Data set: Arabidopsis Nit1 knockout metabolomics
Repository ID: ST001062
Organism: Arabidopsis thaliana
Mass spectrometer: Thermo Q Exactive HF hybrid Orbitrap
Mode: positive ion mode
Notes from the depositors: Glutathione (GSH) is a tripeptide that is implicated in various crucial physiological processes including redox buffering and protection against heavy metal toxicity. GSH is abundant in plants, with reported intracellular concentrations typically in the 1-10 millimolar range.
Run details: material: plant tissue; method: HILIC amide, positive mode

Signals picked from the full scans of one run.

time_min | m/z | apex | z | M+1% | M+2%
7.13 | 87.0918 | 9.2e5 | - | - | -
7.13 | 492.1395 | 8.0e5 | 1 | 24 | -
7.13 | 354.1186 | 5.6e5 | 1 | 11 | -
7.15 | 131.1293 | 1.9e6 | 1 | 6 | -
7.15 | 335.0742 | 1.8e6 | 1 | 13 | 8
7.15 | 118.0653 | 1.6e6 | - | - | -
7.15 | 186.1604 | 1.1e6 | 1 | 9 | -
7.15 | 112.0950 | 6.0e5 | - | - | -
7.16 | 380.0971 | 5.5e5 | 1 | 14 | -
7.17 | 342.1414 | 1.4e6 | 1 | 12 | -
7.17 | 74.0602 | 6.9e5 | - | - | -
7.17 | 180.0881 | 5.1e5 | - | - | -
7.18 | 74.0965 | 4.0e6 | - | - | -
7.18 | 263.0531 | 3.2e6 | 1 | 10 | 7
7.20 | 146.0604 | 4.2e6 | 1 | 10 | -
7.20 | 325.1398 | 3.1e6 | 1 | 15 | -
7.20 | 308.1133 | 6.6e5 | 1 | 12 | -
7.22 | 145.0796 | 1.8e6 | - | - | -
7.22 | 224.0776 | 1.3e6 | - | - | -
7.23 | 386.1306 | 1.5e6 | 1 | 16 | -
7.23 | 118.0653 | 1.5e6 | - | - | -
7.24 | 321.0951 | 1.9e6 | 1 | 13 | 7
7.25 | 88.0758 | 4.6e6 | - | - | -
7.26 | 146.0636 | 4.4e6 | - | - | -
7.26 | 282.1201 | 3.7e6 | 1 | 11 | -
7.26 | 338.1095 | 8.1e5 | 1 | 10 | -
7.27 | 176.0111 | 9.4e5 | - | - | -
7.29 | 158.0612 | 3.4e6 | 1 | 5 | 5
7.29 | 101.0421 | 3.3e6 | 1 | 5 | 4
7.29 | 174.0352 | 2.8e6 | 1 | 4 | 5
7.29 | 133.0320 | 1.6e6 | - | - | -
7.29 | 70.0653 | 1.6e6 | - | - | -
7.29 | 118.0686 | 9.6e5 | - | - | -
7.29 | 74.0602 | 8.7e5 | - | - | -
7.29 | 271.1513 | 7.3e5 | - | - | -
7.29 | 115.1232 | 5.6e5 | 1 | 9 | -
7.30 | 131.1293 | 1.1e6 | - | - | -
7.30 | 439.2193 | 8.0e5 | - | - | -
7.30 | 102.0551 | 5.5e5 | - | - | -
7.30 | 104.0530 | 5.2e5 | - | - | -
7.31 | 255.0979 | 3.6e6 | 1 | 14 | -
7.31 | 123.0554 | 1.3e6 | - | - | -
7.31 | 305.1211 | 7.8e5 | 1 | 16 | -
7.32 | 250.1475 | 2.3e6 | 1 | 12 | -
7.32 | 304.0798 | 1.4e6 | 1 | 9 | -
7.32 | 288.1048 | 9.1e5 | - | - | -
7.34 | 86.0602 | 8.0e5 | 1 | 14 | -
7.35 | 276.0597 | 5.4e5 | - | - | -
7.35 | 74.0965 | 4.1e6 | - | - | -
7.35 | 404.1557 | 2.6e6 | 1 | 16 | -
7.35 | 409.1111 | 2.0e6 | 1 | 20 | -
7.35 | 86.0602 | 1.7e6 | 1 | 7 | -
7.35 | 103.0867 | 1.5e6 | 1 | 2 | -
7.35 | 263.0531 | 1.3e6 | 1 | 8 | -
7.35 | 329.0062 | 8.1e5 | - | - | -
7.35 | 247.0791 | 7.9e5 | 1 | 13 | -
7.35 | 309.0409 | 7.7e5 | 1 | 8 | 8
7.35 | 293.0670 | 5.7e5 | - | - | -
7.35 | 432.1869 | 5.5e5 | 1 | 20 | -
7.38 | 181.0586 | 4.4e6 | 1 | 4 | -
7.38 | 141.0660 | 3.0e6 | 1 | 6 | -
7.38 | 197.0326 | 1.2e6 | - | - | -
7.38 | 145.0796 | 1.3e6 | - | - | -
7.40 | 364.1040 | 1.0e6 | 1 | 15 | -
7.40 | 380.0781 | 8.7e5 | 1 | 16 | 14
7.44 | 350.0865 | 7.6e5 | - | - | -
7.44 | 210.1103 | 6.0e5 | 1 | 6 | -
7.45 | 146.0636 | 4.6e6 | - | - | -
7.45 | 162.0763 | 4.3e6 | 1 | 6 | 2
7.45 | 131.1293 | 2.2e6 | 1 | 6 | -
7.45 | 196.0234 | 1.5e6 | - | - | -
7.45 | 244.0795 | 1.3e6 | 1 | 11 | -
7.45 | 175.1192 | 1.1e6 | - | - | -
7.45 | 249.0374 | 1.1e6 | 1 | 8 | -
7.45 | 194.1179 | 9.0e5 | - | - | -
7.45 | 156.1133 | 7.2e5 | - | - | -
7.45 | 180.0494 | 5.6e5 | - | - | -
7.45 | 184.0582 | 5.4e5 | - | - | -
7.45 | 180.0869 | 5.0e5 | - | - | -
7.46 | 89.0711 | 2.0e6 | 1 | 3 | -
7.46 | 72.0445 | 5.2e5 | - | - | -
7.47 | 259.1478 | 6.9e5 | - | - | -
7.48 | 118.0653 | 1.4e6 | - | - | -
7.49 | 335.0742 | 4.0e6 | 1 | 11 | 6
7.49 | 319.1004 | 2.9e6 | 1 | 13 | -
7.52 | 233.0247 | 7.6e5 | - | - | -
7.52 | 323.0743 | 7.4e5 | - | - | -
7.52 | 339.0481 | 5.6e5 | - | - | -
7.52 | 277.1221 | 5.5e5 | 1 | 16 | -
7.52 | 240.1267 | 2.9e6 | 1 | 10 | 5
7.52 | 469.0985 | 2.9e6 | 1 | 14 | 12
7.52 | 452.0719 | 2.3e6 | 1 | 15 | 11
7.52 | 474.0539 | 1.5e6 | 1 | 17 | 12
7.52 | 512.0097 | 1.4e6 | 1 | 16 | 23
7.52 | 490.0279 | 1.2e6 | 1 | 15 | 24
7.52 | 394.0970 | 1.2e6 | 1 | 16 | -
7.52 | 497.1298 | 1.1e6 | 1 | 16 | 14
7.52 | 496.0359 | 1.0e6 | 1 | 17 | 11
7.52 | 142.0687 | 6.9e5 | - | - | -
7.52 | 527.9839 | 5.9e5 | 1 | 18 | 27
7.52 | 188.1283 | 5.2e5 | 1 | 9 | -
7.53 | 160.1082 | 6.0e5 | - | - | -
7.55 | 399.0693 | 1.2e6 | - | - | -
7.55 | 383.0953 | 2.4e6 | 1 | 16 | -
7.55 | 98.0602 | 2.3e6 | 1 | 5 | -
7.55 | 72.0809 | 1.8e6 | - | - | -
7.55 | 182.0816 | 1.1e6 | 1 | 10 | -
7.55 | 111.0918 | 8.9e5 | - | - | -
7.56 | 217.0508 | 2.4e6 | 1 | 9 | -
7.56 | 160.0792 | 2.2e6 | 1 | 10 | -
7.56 | 236.1317 | 1.2e6 | - | - | -
7.56 | 144.9823 | 5.2e5 | - | - | -
7.57 | 497.9940 | 1.5e6 | 1 | 14 | 20
7.57 | 116.0656 | 6.7e5 | - | - | -
7.57 | 258.1139 | 6.6e5 | - | - | -
7.57 | 308.1222 | 6.1e5 | - | - | -
7.57 | 364.0865 | 6.0e5 | - | - | -
7.58 | 64.0160 | 1.5e6 | - | - | -
7.58 | 90.9767 | 8.4e5 | - | - | -
7.59 | 153.1586 | 1.8e6 | - | - | -
7.60 | 64.0160 | 2.8e6 | - | - | -
7.60 | 236.0718 | 2.2e6 | 1 | 11 | -
7.60 | 362.0707 | 1.2e6 | - | - | -
7.60 | 162.0504 | 9.4e5 | - | - | -
7.60 | 158.9642 | 7.7e5 | - | - | -
7.61 | 90.9768 | 3.8e6 | - | - | -
7.61 | 187.1134 | 3.3e6 | - | - | -
7.61 | 162.0585 | 2.5e6 | 1 | 9 | -
7.61 | 160.0347 | 2.2e6 | - | - | -
7.61 | 221.0035 | 2.0e6 | 1 | 5 | -
7.61 | 177.1562 | 2.0e6 | - | - | -
7.61 | 226.9517 | 1.8e6 | - | - | -
7.61 | 111.0918 | 1.4e6 | - | - | -
7.61 | 550.0079 | 1.1e6 | - | - | -
7.61 | 242.9856 | 6.3e5 | - | - | -
7.61 | 178.0357 | 4.5e6 | 1 | 6 | 9
7.61 | 138.0527 | 3.4e6 | - | - | -
7.62 | 64.0160 | 2.3e6 | - | - | -
7.62 | 154.1678 | 2.1e6 | - | - | -
7.62 | 468.0044 | 1.7e6 | 1 | 18 | -
7.62 | 182.0787 | 9.3e5 | - | - | -
7.62 | 446.0224 | 8.9e5 | - | - | -
7.62 | 218.0283 | 8.8e5 | - | - | -
7.62 | 156.1714 | 7.1e5 | - | - | -
7.62 | 382.0763 | 6.9e5 | - | - | -
7.62 | 210.1103 | 5.7e5 | - | - | -
7.62 | 274.0902 | 5.7e5 | - | - | -
7.63 | 114.0374 | 1.1e6 | - | - | -
7.63 | 72.0809 | 3.7e6 | - | - | -
7.63 | 87.0442 | 1.6e6 | - | - | -
7.64 | 130.0864 | 4.3e6 | 1 | 6 | -
7.64 | 229.1550 | 3.1e6 | 1 | 11 | -
7.64 | 276.0032 | 2.8e6 | - | - | -
7.64 | 240.0505 | 2.6e6 | 1 | 11 | -
7.64 | 182.0306 | 2.6e6 | - | - | -
7.64 | 118.0322 | 2.4e6 | - | - | -
7.64 | 215.1393 | 2.4e6 | - | - | -
7.64 | 168.0455 | 2.2e6 | - | - | -
7.64 | 257.0634 | 1.4e6 | - | - | -
7.64 | 316.1606 | 1.4e6 | - | - | -
7.64 | 130.0323 | 1.2e6 | - | - | -
7.64 | 86.0602 | 1.2e6 | - | - | -
7.64 | 128.0530 | 1.1e6 | - | - | -
7.64 | 366.0655 | 1.1e6 | - | - | -
7.64 | 210.0376 | 1.0e6 | - | - | -
7.64 | 87.0265 | 9.9e5 | - | - | -
7.64 | 381.0843 | 9.6e5 | - | - | -
7.64 | 441.0679 | 9.0e5 | - | - | -
7.64 | 117.0678 | 7.0e5 | - | - | -
7.64 | 286.1401 | 6.3e5 | - | - | -
7.64 | 158.0674 | 5.6e5 | - | - | -
7.64 | 190.0712 | 5.2e5 | - | - | -
7.65 | 160.0970 | 3.6e6 | 1 | 10 | -
7.65 | 344.0837 | 3.3e6 | - | - | -
7.65 | 347.1317 | 3.3e6 | 1 | 13 | -
7.65 | 81.0216 | 2.4e6 | - | - | -
7.65 | 162.0406 | 2.2e6 | - | - | -
7.65 | 212.0532 | 1.9e6 | - | - | -
7.65 | 148.0597 | 1.9e6 | - | - | -
7.65 | 240.0845 | 1.8e6 | - | - | -
7.65 | 217.0508 | 1.7e6 | - | - | -
7.65 | 308.1222 | 1.7e6 | - | - | -
7.65 | 342.1763 | 1.6e6 | 1 | 21 | -
7.65 | 218.1025 | 1.5e6 | - | - | -
7.65 | 81.0231 | 1.5e6 | - | - | -
7.65 | 129.0370 | 1.4e6 | - | - | -
7.65 | 364.0863 | 1.4e6 | - | - | -
7.65 | 696.1779 | 1.4e6 | 1 | 41 | -
7.65 | 337.0899 | 1.4e6 | - | - | -
7.65 | 424.0407 | 9.0e5 | - | - | -
7.65 | 162.1126 | 8.5e5 | - | - | -
7.65 | 483.1140 | 7.8e5 | - | - | -
7.65 | 428.2031 | 6.6e5 | - | - | -
7.65 | 205.0685 | 6.6e5 | - | - | -
7.65 | 268.0795 | 6.4e5 | - | - | -
7.65 | 80.2772 | 6.2e5 | - | - | -
7.65 | 246.0974 | 5.2e5 | - | - | -
7.65 | 92.0370 | 5.1e5 | - | - | -
7.66 | 342.1045 | 1.0e6 | - | - | -
7.66 | 298.1150 | 8.4e5 | - | - | -
7.66 | 146.0813 | 7.0e5 | - | - | -
7.66 | 319.1291 | 5.4e5 | - | - | -
7.66 | 229.0323 | 1.1e6 | - | - | -
7.66 | 198.0974 | 1.0e6 | - | - | -
7.66 | 102.1279 | 9.8e5 | - | - | -
7.66 | 180.0868 | 5.0e5 | - | - | -
7.67 | 227.1393 | 2.0e6 | 1 | 14 | -
7.67 | 154.1557 | 9.7e5 | - | - | -
7.67 | 175.1405 | 9.7e5 | - | - | -
7.67 | 66.1157 | 8.0e5 | - | - | -
7.67 | 466.0465 | 6.9e5 | - | - | -
7.68 | 84.0445 | 1.1e6 | - | - | -
7.68 | 77.0389 | 6.9e5 | - | - | -
7.68 | 259.1478 | 5.1e5 | - | - | -
7.68 | 163.1330 | 2.1e6 | - | - | -
7.68 | 263.0741 | 1.5e6 | - | - | -
7.68 | 272.1343 | 9.4e5 | - | - | -
7.68 | 214.1019 | 7.3e5 | - | - | -
7.69 | 300.1657 | 2.8e6 | 1 | 13 | -
7.69 | 256.0819 | 2.2e6 | - | - | -
7.69 | 260.1151 | 1.5e6 | - | - | -
7.69 | 228.1082 | 1.4e6 | - | - | -
7.69 | 113.1075 | 1.3e6 | - | - | -
7.69 | 255.1077 | 5.5e5 | - | - | -
7.70 | 118.0652 | 1.9e6 | - | - | -
7.70 | 247.1002 | 1.4e6 | 1 | 11 | -
7.70 | 102.0551 | 6.8e5 | - | - | -
7.70 | 124.0395 | 6.7e5 | - | - | -
7.70 | 101.0421 | 6.4e5 | - | - | -
7.70 | 427.1639 | 5.3e5 | - | - | -
7.71 | 175.1080 | 2.1e6 | - | - | -
7.71 | 131.1293 | 2.1e6 | 1 | 6 | -
7.71 | 87.0918 | 6.4e5 | - | - | -
7.71 | 79.0213 | 5.0e5 | - | - | -
7.71 | 279.0482 | 5.1e5 | - | - | -
7.72 | 135.0475 | 2.1e6 | - | - | -
7.72 | 474.0329 | 1.2e6 | 1 | 16 | 19
7.72 | 458.0589 | 8.6e5 | 1 | 17 | -
7.72 | 356.1201 | 6.6e5 | 1 | 35 | -
7.72 | 187.0790 | 5.8e5 | - | - | -
7.73 | 325.1398 | 1.9e6 | 1 | 17 | -
7.73 | 118.0653 | 1.7e6 | - | - | -
7.73 | 191.1215 | 1.2e6 | 1 | 10 | -
7.73 | 129.0370 | 1.2e6 | - | - | -
7.73 | 163.0901 | 8.8e5 | - | - | -
7.73 | 647.1583 | 8.8e5 | 1 | 34 | -
7.73 | 524.1380 | 5.7e5 | - | - | -
7.73 | 341.0847 | 5.3e5 | - | - | -
7.74 | 98.0602 | 2.0e6 | 1 | 6 | -
7.75 | 203.0528 | 3.0e6 | 1 | 7 | -
7.75 | 219.0268 | 1.6e6 | 1 | 6 | 8
7.75 | 118.0653 | 1.7e6 | - | - | -
7.75 | 333.1160 | 7.8e5 | 1 | 13 | -
7.75 | 205.1185 | 7.8e5 | - | - | -
7.75 | 122.0813 | 7.6e5 | - | - | -
7.76 | 148.0249 | 1.6e6 | 1 | 3 | 9
7.76 | 175.1192 | 1.5e6 | 1 | 6 | -
7.76 | 77.5177 | 7.1e5 | - | - | -
7.76 | 445.0272 | 6.8e5 | 1 | 14 | -
7.76 | 461.0009 | 6.7e5 | - | - | -
7.79 | 232.1199 | 1.2e6 | - | - | -
7.79 | 77.0390 | 6.1e5 | - | - | -
7.79 | 400.1468 | 5.2e5 | 1 | 8 | -
7.79 | 122.0813 | 3.3e6 | 1 | 5 | -
7.79 | 229.0322 | 1.7e6 | 1 | 7 | -
7.79 | 231.1706 | 9.1e5 | 1 | 15 | -
7.80 | 129.0370 | 1.0e6 | - | - | -
7.80 | 245.0061 | 8.0e5 | - | - | -
7.81 | 321.1160 | 1.6e6 | - | - | -
7.81 | 337.0899 | 1.1e6 | - | - | -
7.81 | 220.1182 | 1.1e6 | - | - | -
7.81 | 187.1080 | 8.3e5 | - | - | -
7.82 | 74.0965 | 3.5e6 | - | - | -
7.83 | 382.1724 | 1.1e6 | 1 | 19 | -
7.83 | 98.0602 | 1.0e6 | - | - | -
7.83 | 323.1638 | 1.0e6 | 1 | 12 | -
7.83 | 308.0535 | 7.3e5 | 1 | 13 | -
7.83 | 67.5228 | 1.0e6 | - | - | -
7.83 | 292.0795 | 8.1e5 | 1 | 21 | -
7.83 | 67.5240 | 6.2e5 | - | - | -
7.84 | 437.1493 | 1.6e6 | 1 | 21 | -
7.84 | 261.1084 | 1.3e6 | 1 | 11 | -
7.84 | 102.0551 | 6.6e5 | - | - | -
7.84 | 459.1314 | 5.4e5 | - | - | -
7.85 | 118.0652 | 1.7e6 | - | - | -
7.85 | 243.1818 | 5.6e5 | - | - | -
7.86 | 292.1328 | 4.5e6 | 1 | 10 | -
7.86 | 314.1826 | 8.2e5 | 1 | 14 | -
7.87 | 222.1162 | 2.2e6 | 1 | 10 | 5
7.87 | 214.0778 | 8.5e5 | - | - | -
7.88 | 484.1432 | 1.0e6 | 1 | 20 | -
7.88 | 355.1141 | 1.0e6 | - | - | -
7.88 | 377.0961 | 7.6e5 | 1 | 19 | -
7.88 | 300.1082 | 7.1e5 | - | - | -
7.89 | 464.2875 | 3.4e6 | 1 | 26 | -
7.89 | 169.0973 | 1.3e6 | 1 | 9 | -
7.89 | 500.1172 | 6.9e5 | 1 | 20 | -
7.89 | 138.0552 | 5.9e5 | - | - | -
7.90 | 118.0864 | 3.2e6 | - | - | -
7.90 | 292.2023 | 1.5e6 | 1 | 15 | -
7.90 | 244.1660 | 1.2e6 | 1 | 10 | -
7.90 | 92.0370 | 6.1e5 | - | - | -
7.90 | 335.0954 | 5.1e5 | 1 | 16 | -
7.90 | 220.1182 | 1.4e6 | 1 | 11 | -
7.91 | 248.1132 | 4.4e6 | 1 | 10 | -
7.91 | 230.1026 | 1.5e6 | - | - | -
7.91 | 204.0870 | 7.7e5 | - | - | -
7.91 | 233.1862 | 6.4e5 | - | - | -
7.92 | 161.0922 | 2.9e6 | 1 | 8 | -
7.92 | 118.0653 | 1.9e6 | - | - | -
7.92 | 90.0551 | 1.5e6 | - | - | -
7.92 | 180.0691 | 7.8e5 | - | - | -
7.92 | 178.9929 | 6.3e5 | - | - | -
7.93 | 234.1088 | 8.6e5 | - | - | -
7.93 | 129.0370 | 7.7e5 | - | - | -
7.94 | 157.0778 | 6.6e5 | - | - | -
7.95 | 173.0517 | 6.5e5 | - | - | -
7.96 | 189.1236 | 4.4e6 | 1 | 8 | -
7.96 | 648.1424 | 3.7e6 | 1 | 33 | 11
7.96 | 74.0965 | 3.4e6 | - | - | -
7.96 | 118.0864 | 3.3e6 | - | - | -
7.96 | 136.0928 | 3.1e6 | - | - | -
7.96 | 323.1242 | 2.1e6 | 1 | 20 | -
7.96 | 116.0708 | 2.1e6 | - | - | -
7.96 | 84.0445 | 1.1e6 | - | - | -
7.96 | 102.1279 | 1.0e6 | - | - | -
7.96 | 258.1453 | 9.5e5 | - | - | -
7.96 | 212.1032 | 7.6e5 | - | - | -
7.96 | 184.0737 | 7.4e5 | - | - | -
7.96 | 319.0640 | 5.8e5 | - | - | -
7.96 | 227.0795 | 5.7e5 | - | - | -
7.96 | 277.1763 | 5.3e5 | - | - | -
7.97 | 144.0657 | 1.8e6 | - | - | -
7.97 | 86.0602 | 1.5e6 | - | - | -
7.97 | 188.1283 | 8.6e5 | 1 | 9 | 41
7.97 | 206.0849 | 8.3e5 | - | - | -
7.97 | 365.1826 | 8.2e5 | - | - | -
7.97 | 235.1114 | 6.6e5 | - | - | -
7.97 | 286.1765 | 5.9e5 | - | - | -
7.97 | 131.0817 | 5.1e5 | - | - | -
7.97 | 335.0379 | 4.9e5 | - | - | -
7.97 | 303.1379 | 9.7e5 | 1 | 8 | -
7.97 | 91.0521 | 7.1e5 | - | - | -
7.98 | 278.1240 | 5.8e5 | - | - | -
7.98 | 351.1267 | 5.6e5 | - | - | -
7.99 | 332.1456 | 2.2e6 | 1 | 17 | -
7.99 | 304.1773 | 1.8e6 | 1 | 16 | -
7.99 | 265.0678 | 7.5e5 | - | - | -
7.99 | 300.1293 | 7.0e5 | - | - | -
7.99 | 337.1401 | 5.2e5 | - | - | -
7.99 | 185.1762 | 5.1e5 | - | - | -
8.00 | 249.0374 | 2.1e6 | 1 | 9 | -
8.00 | 170.1177 | 8.6e5 | - | - | -
8.00 | 198.0877 | 8.1e5 | - | - | -
8.00 | 214.1015 | 7.0e5 | - | - | -
8.00 | 255.0454 | 5.0e5 | - | - | -
8.01 | 256.0820 | 6.1e5 | - | - | -
8.02 | 129.1024 | 1.7e6 | 1 | 8 | -
8.03 | 275.1241 | 1.3e6 | 1 | 13 | -
8.03 | 214.0803 | 7.6e5 | - | - | -
8.04 | 74.0965 | 3.0e6 | - | - | -
8.04 | 374.1661 | 1.7e6 | 1 | 14 | -
8.04 | 148.0969 | 1.5e6 | - | - | -
8.04 | 183.0743 | 1.1e6 | - | - | -
8.04 | 122.0813 | 5.4e5 | - | - | -
8.05 | 302.1450 | 3.0e6 | 1 | 10 | 2
8.05 | 330.1763 | 1.8e6 | 1 | 14 | -
8.05 | 429.0292 | 1.4e6 | 1 | 16 | 14
8.05 | 266.1602 | 1.3e6 | 1 | 12 | -
8.05 | 93.0739 | 1.3e6 | - | - | -
8.05 | 408.0998 | 1.3e6 | 1 | 16 | 9
8.05 | 102.1279 | 1.1e6 | - | - | -
8.05 | 205.1186 | 1.1e6 | 1 | 10 | -
8.05 | 285.1184 | 9.1e5 | - | - | -
8.05 | 123.0653 | 9.0e5 | - | - | -
8.06 | 163.1330 | 2.4e6 | - | - | -
8.06 | 129.0659 | 8.3e5 | - | - | -
8.07 | 212.0227 | 5.4e5 | - | - | -
8.07 | 258.1187 | 2.1e6 | 1 | 7 | -
8.07 | 395.1931 | 1.3e6 | 1 | 19 | -
8.07 | 223.0815 | 7.4e5 | - | - | -
8.07 | 351.1267 | 6.9e5 | - | - | -
8.08 | 130.0500 | 2.5e6 | 1 | 6 | -
8.08 | 191.1029 | 2.3e6 | 1 | 8 | -
8.08 | 146.0812 | 1.7e6 | 1 | 6 | -
8.08 | 192.0691 | 1.1e6 | 1 | 17 | -
8.09 | 118.0653 | 1.8e6 | - | - | -
8.10 | 74.0965 | 3.2e6 | - | - | -
8.10 | 134.0974 | 1.8e6 | 1 | 6 | -
8.10 | 879.8800 | 1.1e6 | - | - | -
8.10 | 880.2818 | 1.0e6 | - | - | -
8.10 | 879.6796 | 9.6e5 | - | - | -
8.10 | 880.0811 | 9.3e5 | - | - | -
8.10 | 144.9824 | 6.8e5 | - | - | -
8.10 | 233.1862 | 5.5e5 | - | - | -
8.10 | 83.0605 | 6.6e5 | - | - | -
8.11 | 159.0766 | 1.0e6 | - | - | -
8.12 | 233.0924 | 3.4e6 | 1 | 14 | -
8.12 | 112.0871 | 3.2e6 | 1 | 7 | -
8.12 | 189.1236 | 2.6e6 | 1 | 9 | -
